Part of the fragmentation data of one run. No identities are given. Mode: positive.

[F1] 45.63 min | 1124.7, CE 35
>50%	1065.7 1066.6
20-50%	1106.6
5-20%	994.6 995.5 1105.7

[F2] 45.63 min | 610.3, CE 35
>50%	397.2 448.2
20-50%	398.3 449.3 577.3
5-20%	195.1 236.2 365.3 368.1 436.1 578.3
<5%	366.3

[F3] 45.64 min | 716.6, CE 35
>50%	519.3
20-50%	241.1 439.4 493.4 527.3 544.3 604.5 670.5 679.5 698.7
5-20%	234.2 277.1 281.5 314.2 315.2 339.1 363.2 373.3 378.3 379.0 409.1 421.8 445.3 479.2 498.7 503.2 554.5 555.5 582.6 596.7 618.7 700.4
<5%	518.7

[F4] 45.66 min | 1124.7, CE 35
>50%	1065.6 1066.6
20-50%	1106.6
5-20%	994.5 995.6 1105.6

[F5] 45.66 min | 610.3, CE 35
>50%	397.2 448.2
20-50%	398.3 449.2 577.2
5-20%	195.1 236.2 365.2 366.3 368.2 436.1 578.4
<5%	592.2

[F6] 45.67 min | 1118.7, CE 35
>50%	768.8 799.5 833.7 1008.7 1091.8 1101.7
20-50%	586.4 608.3 752.5 763.5 863.7 877.7 907.1 910.7 920.4 930.7 948.5 971.5 1032.7 1047.4
5-20%	369.0 389.0 527.6 668.1 736.4 747.3 809.3 932.5 1074.5 1075.7

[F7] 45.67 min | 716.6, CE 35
>50%	439.1 519.5 554.6
20-50%	351.5 475.4 536.5 553.8 595.4 604.6 618.5 698.9 699.8
5-20%	240.9 249.4 265.2 289.2 429.3 437.2 535.3 544.6 589.4 716.8
<5%	654.3

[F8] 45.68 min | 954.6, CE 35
>50%	613.5 936.1
20-50%	825.2
5-20%	308.0 467.2 477.5 517.7 644.5 659.3 697.4 698.5 806.4 807.4 824.0 837.7 872.9 908.0 936.9 937.7
<5%	301.6 405.5 443.5 683.6 695.6 703.4 835.6 842.5 895.5

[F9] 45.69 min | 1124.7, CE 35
>50%	1065.7 1066.7
20-50%	1106.8
5-20%	995.7 1105.8
<5%	994.6 1038.6

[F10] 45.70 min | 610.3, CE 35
>50%	397.2 448.2
20-50%	398.2 449.2 577.3
5-20%	195.1 236.1 365.3 368.2 436.2 578.4
<5%	366.3

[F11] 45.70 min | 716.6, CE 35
>50%	439.4 519.4 554.3 699.5
20-50%	558.4 698.6
5-20%	244.2 251.5 277.2 278.4 351.3 355.2 408.3 445.1 491.1 555.5 575.8 596.7 604.6 618.2
<5%	238.0 380.6

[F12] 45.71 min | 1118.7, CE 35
>50%	833.4 1075.8 1091.7
20-50%	617.6 642.4 768.5 837.3 867.3 868.8 956.8 962.8 994.9 1008.6 1090.5 1101.0
5-20%	720.6 738.4 877.2 972.4 985.7
<5%	890.6

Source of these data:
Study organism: Brassica oleracea var. capitata
Instrument: LTQ-FT (Thermo Fisher Scientific)
Sample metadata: treatment: 0t compost; tissue: leaf; organism: Brassica oleracea var. capitata
Study: Effect of compost for cabbage metabolites
